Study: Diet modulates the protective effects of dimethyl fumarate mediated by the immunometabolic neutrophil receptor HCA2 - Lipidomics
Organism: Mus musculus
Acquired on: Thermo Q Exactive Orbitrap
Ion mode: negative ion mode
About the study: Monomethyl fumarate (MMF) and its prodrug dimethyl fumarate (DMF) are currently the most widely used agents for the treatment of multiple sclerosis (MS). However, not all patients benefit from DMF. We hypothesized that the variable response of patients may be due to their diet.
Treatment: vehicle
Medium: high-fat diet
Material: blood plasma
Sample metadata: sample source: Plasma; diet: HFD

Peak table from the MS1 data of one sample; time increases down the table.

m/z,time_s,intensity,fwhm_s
2342.402,237,3.6e5,17
2865.749,237,3.6e5,8
2410.390,237,2.6e5,15
1244.683,237,2.1e5,22
1795.088,237,2.0e5,16
522.320,237,2.0e5,11
1204.742,237,1.8e5,20
816.540,237,1.4e5,16
1837.033,237,1.1e5,16
1287.658,237,9.2e4,23
297.243,237,7.3e4,24
1081.697,239,6.4e5,13
2797.771,239,5.8e5,10
1135.751,239,5.2e5,13
509.288,239,4.7e5,10
1605.055,239,4.5e5,10
1673.049,239,3.5e5,13
568.002,239,3.2e5,13
1660.887,239,3.1e5,10
465.357,239,3.1e5,11
1659.116,239,2.8e5,14
1700.062,239,2.6e5,10
293.176,239,2.4e5,29
1632.078,239,1.9e5,10
1768.047,239,1.9e5,13
1221.681,239,1.9e5,18
1390.721,239,1.7e5,16
1061.679,242,6.1e5,12
568.422,242,4.6e5,16
1105.741,242,4.4e5,10
1727.101,242,3.1e5,13
309.279,242,2.6e5,13
1173.728,242,2.4e5,13
1108.715,242,2.4e5,13
1175.685,242,2.3e5,16
585.351,242,2.3e5,20
1063.690,242,2.2e5,10
419.256,242,2.0e5,10
1741.032,242,1.9e5,18
2128.411,242,1.7e5,8
1241.715,242,1.6e5,20
2196.397,242,1.5e5,9
1289.668,242,1.3e5,17
652.324,242,1.3e5,20
1527.034,244,6.4e5,12
1595.022,244,5.0e5,12
1821.054,244,3.3e5,18
1185.728,244,2.8e5,15
1203.739,244,2.7e5,20
361.163,244,2.2e5,29
1243.672,244,2.2e5,16
548.297,246,6.6e5,10
1071.660,246,6.6e5,15
1296.689,246,6.2e5,22
1139.649,246,4.1e5,7
421.333,246,3.1e5,15
1663.010,246,2.9e5,15
1217.671,246,2.2e5,22
1208.640,246,1.3e5,7
1432.665,246,1.3e5,8
662.365,246,1.0e5,8
1340.718,246,8.6e4,7
606.302,246,8.3e4,8
772.325,249,7.1e5,13
840.313,249,3.8e5,9
279.233,249,3.4e5,8
347.221,249,2.2e5,8
476.279,249,2.1e5,9
694.447,249,2.1e5,8
616.285,249,1.8e5,8
694.309,249,1.4e5,8
748.364,249,9.4e4,9
1353.647,249,8.6e4,6
538.270,249,8.1e4,8
720.312,249,7.2e4,8
391.247,249,6.9e4,9
409.312,249,6.0e4,11
908.302,251,2.5e5,11
976.289,251,1.8e5,8
1044.278,251,1.1e5,10
620.394,251,1.1e5,8
898.273,251,8.4e4,8
816.353,251,8.3e4,8
560.374,251,8.1e4,8
884.341,251,7.1e4,8
952.329,251,6.9e4,8
369.302,251,6.1e4,6
364.211,251,6.0e4,5
966.261,251,5.9e4,8
527.341,251,4.5e4,6
992.265,251,3.8e4,6
825.110,252,3.8e5,8
797.114,252,7.3e4,8
925.290,252,4.2e4,8
398.235,254,1.6e5,8
443.316,254,1.0e5,16
682.152,254,5.4e4,20
1034.248,254,4.2e4,10
655.162,255,1.3e5,7
313.079,255,6.1e4,7
754.077,255,5.7e4,7
645.133,255,5.1e4,8
395.245,255,4.7e4,7
539.434,255,4.6e4,8
416.355,255,4.3e4,7
750.141,255,3.8e4,27
583.259,257,6.5e5,8
605.241,257,2.4e5,8
396.219,257,2.2e5,9
627.223,257,1.2e5,8
649.205,257,8.1e4,8
492.348,257,6.7e4,11
673.229,257,4.3e4,6
589.450,259,2.7e5,13
445.333,259,2.4e5,25
859.541,259,1.5e5,8
329.250,259,1.4e5,8
467.316,259,1.4e5,18
494.329,259,7.3e4,10
552.369,259,5.0e4,11
522.324,260,1.5e5,8
611.433,260,7.2e4,11
464.316,264,7.2e5,9
494.364,264,4.8e5,10
537.418,264,4.4e5,10
554.385,264,4.2e5,10
481.301,264,3.7e5,8
650.368,264,2.7e5,10
463.291,264,2.5e5,9
718.356,264,1.7e5,10
559.400,264,1.6e5,10
297.281,264,1.3e5,10
786.344,264,1.3e5,12
981.135,264,1.2e5,9
854.332,264,9.8e4,10
922.321,264,8.0e4,14
990.308,264,6.0e4,20
532.304,264,5.8e4,9
622.373,264,5.5e4,10
485.071,264,4.7e4,9
998.125,264,4.4e4,9
971.106,264,4.1e4,9
467.376,265,4.7e5,12
489.358,265,2.1e5,12
433.334,265,5.8e4,22
1058.295,265,5.2e4,20
524.338,267,4.9e4,9
974.569,267,4.2e4,9
466.333,269,2.8e5,10
722.466,269,7.6e4,11
299.260,269,4.3e4,12
447.350,271,3.6e5,27
469.332,271,1.8e5,24
517.392,271,1.7e5,35
776.519,271,1.2e5,9
511.349,271,8.0e4,9
539.374,271,6.6e4,33
403.360,271,4.8e4,35
727.448,271,4.1e4,10
591.466,273,2.6e5,26
762.241,273,4.7e4,14
501.316,274,5.7e5,18
613.449,274,7.5e4,24
452.281,274,5.9e4,8
670.449,274,5.5e4,10
569.305,274,3.8e4,15
546.396,274,3.7e4,10
423.329,276,1.4e5,9
427.360,276,7.8e4,24
562.285,279,5.8e4,9
967.575,281,4.7e5,10
1165.688,281,3.1e5,8
994.594,281,2.6e5,10
463.291,281,2.0e5,11
929.583,281,1.7e5,9
545.294,281,1.7e5,9
977.604,281,1.3e5,10
493.392,281,9.9e4,16
709.435,281,8.3e4,11
696.464,281,7.8e4,10
485.339,281,7.5e4,9
703.509,281,6.7e4,9
478.295,281,6.5e4,13
613.282,281,5.3e4,9
687.340,281,5.3e4,15
681.270,281,5.2e4,9
459.197,281,5.1e4,8
749.258,281,4.8e4,9
646.859,281,4.4e4,20
701.430,281,4.0e4,8
582.883,281,3.9e4,18
471.347,282,4.5e5,13
520.912,282,2.7e5,13
588.900,282,2.4e5,13
293.177,282,2.4e5,12
361.165,282,2.3e5,15
323.221,282,1.6e5,8
431.354,282,1.4e5,11
656.888,282,1.4e5,11
533.457,282,1.3e5,8
315.042,282,1.2e5,15
255.234,282,1.2e5,8
602.916,282,1.1e5,15
534.928,282,1.0e5,12
452.924,282,1.0e5,10
340.212,282,9.6e4,8
666.420,282,9.5e4,8
665.359,282,9.2e4,21
378.155,282,8.6e4,15
563.433,282,7.2e4,10
799.136,282,7.1e4,8
515.331,282,7.0e4,13
578.871,282,7.0e4,11
670.904,282,7.0e4,11
515.375,282,6.4e4,18
510.883,282,6.2e4,16
731.148,282,5.8e4,8
607.323,282,5.6e4,11
385.192,282,5.6e4,8
527.184,282,5.4e4,10
539.336,282,5.4e4,15
475.329,282,5.4e4,10
675.311,282,4.6e4,13
743.298,282,4.6e4,10
547.959,282,4.6e4,18
514.895,282,4.3e4,15
663.160,282,4.3e4,8
342.001,282,4.3e4,16
724.876,282,4.2e4,34
604.874,282,4.1e4,11
300.006,282,4.0e4,13
423.350,282,4.0e4,25
409.312,282,4.0e4,11
466.940,282,3.9e4,15
879.274,282,3.8e4,10
429.152,282,3.8e4,16
355.159,285,6.5e5,10
441.090,285,2.7e5,16
495.347,285,1.7e5,20
692.434,285,1.0e5,10
440.082,285,6.3e4,18
834.555,285,5.3e4,19
718.448,285,4.3e4,11
563.335,285,3.8e4,18
281.249,287,1.3e5,7
349.237,287,9.6e4,7
495.408,287,4.5e4,13
585.489,287,4.0e4,7
663.427,287,3.7e4,11
622.412,289,2.4e5,14
562.390,289,2.2e5,10
732.372,289,1.4e5,13
800.360,289,1.1e5,13
868.348,289,9.0e4,13
311.297,289,7.5e4,13
366.227,289,6.6e4,7
1004.323,289,6.0e4,14
564.939,289,4.9e4,34
636.433,289,4.4e4,16
664.384,291,2.0e5,10
701.530,291,1.4e5,8
936.336,291,7.7e4,13
729.182,291,4.6e4,6
1072.311,291,4.5e4,11
632.927,291,4.4e4,34
663.475,291,3.9e4,8
690.400,291,3.8e4,10
433.334,292,6.6e4,10
545.422,293,1.1e5,17
958.573,293,1.0e5,8
497.363,295,1.0e5,17
603.392,298,9.5e4,8
475.380,299,2.3e5,23
985.605,299,1.9e5,9
942.222,299,1.1e5,14
863.201,299,9.4e4,14
685.242,299,7.5e4,11
999.179,299,6.7e4,14
1091.208,299,6.6e4,14
955.233,299,6.4e4,15
1225.547,300,4.7e5,8
873.230,300,4.2e5,14
595.263,300,3.8e5,8
987.621,300,3.7e5,9
435.348,300,2.0e5,8
832.290,300,1.8e5,8
588.404,300,1.6e5,9
648.426,300,1.5e5,11
663.250,300,1.4e5,11
819.259,300,1.1e5,12
465.036,300,9.0e4,11
547.307,300,8.5e4,12
519.408,300,8.4e4,42
521.421,300,8.0e4,13
342.000,300,7.6e4,11
1053.232,300,7.5e4,12
754.244,300,7.5e4,11
1441.891,302,6.2e5,7
805.243,302,5.6e5,12
1509.879,302,4.2e5,7
491.320,302,3.8e5,11
473.365,302,3.7e5,29
1293.533,302,3.0e5,9
1079.544,302,2.4e5,8
1361.521,302,2.2e5,8
1038.573,302,1.9e5,7
1011.558,302,1.9e5,7
659.238,302,1.8e5,11
1147.532,302,1.8e5,7
781.281,302,1.7e5,11
591.250,302,1.7e5,11
1215.519,302,1.4e5,7
731.238,302,1.3e5,11
1201.586,302,1.2e5,7
799.226,302,1.2e5,11
487.379,302,1.2e5,11
887.247,302,1.1e5,14
615.295,302,1.1e5,11
795.214,302,1.1e5,12
1133.599,302,1.1e5,7
618.269,302,1.0e5,12
781.471,302,9.4e4,11
617.253,302,9.2e4,11
1497.496,302,8.9e4,7
729.225,302,8.1e4,11
985.243,302,8.0e4,12
465.566,302,7.6e4,11
661.236,302,7.6e4,12
488.383,302,7.3e4,11
425.364,302,7.1e4,14
593.479,303,5.4e5,18
941.218,303,3.1e5,12
727.226,303,2.1e5,11
645.306,303,1.9e5,12
713.294,303,1.4e5,12
917.257,303,1.3e5,12
429.373,303,1.2e5,11
849.269,303,1.1e5,12
1077.192,303,1.1e5,12
459.328,303,1.1e5,19
683.283,303,9.3e4,12
931.188,303,9.2e4,11
813.241,303,8.1e4,12
1149.535,303,7.7e4,11
968.265,303,7.4e4,11
890.217,303,7.3e4,12
867.212,303,6.7e4,11
414.338,303,4.6e4,14
1009.206,306,1.5e5,14
615.462,306,1.2e5,20
751.270,306,1.2e5,14
1023.220,306,8.2e4,14
752.516,308,1.1e5,8
779.535,308,9.0e4,7
951.579,313,7.0e5,9
978.598,313,2.4e5,9
509.331,313,2.4e5,12
1029.595,313,6.6e4,6
937.584,313,4.7e4,7
550.353,313,4.7e4,9
1005.634,314,8.4e4,7
505.336,314,7.1e4,9
595.436,316,1.3e5,49
609.475,316,1.3e5,16
455.390,316,9.1e4,12
471.347,316,7.0e4,12
780.205,316,4.5e4,35
631.457,316,3.8e4,12
508.358,317,5.4e4,10
636.427,317,5.0e4,10
552.299,317,4.3e4,6
573.454,319,4.7e5,41
535.309,319,8.5e4,10
564.299,319,6.7e4,10
615.297,319,6.6e4,10
608.432,319,5.5e4,11
683.285,319,4.7e4,14
603.296,319,4.5e4,6
547.309,320,1.6e5,10
610.411,320,6.5e4,13
550.390,320,6.0e4,11
472.348,320,5.7e4,10
596.439,320,5.7e4,45
548.410,320,4.9e4,13
518.363,320,3.8e4,9
492.348,322,2.0e5,10
552.369,322,4.7e4,10
522.395,323,1.4e5,13
582.416,323,1.2e5,13
422.308,325,9.9e4,10
446.333,325,6.8e4,10
588.433,325,5.4e4,13
524.382,326,6.7e4,19
501.397,328,4.3e5,17
494.364,330,2.3e5,9
480.311,330,6.7e4,10
698.480,330,5.8e4,9
463.324,330,5.0e4,9
947.510,331,5.9e4,18
477.397,334,7.8e4,24
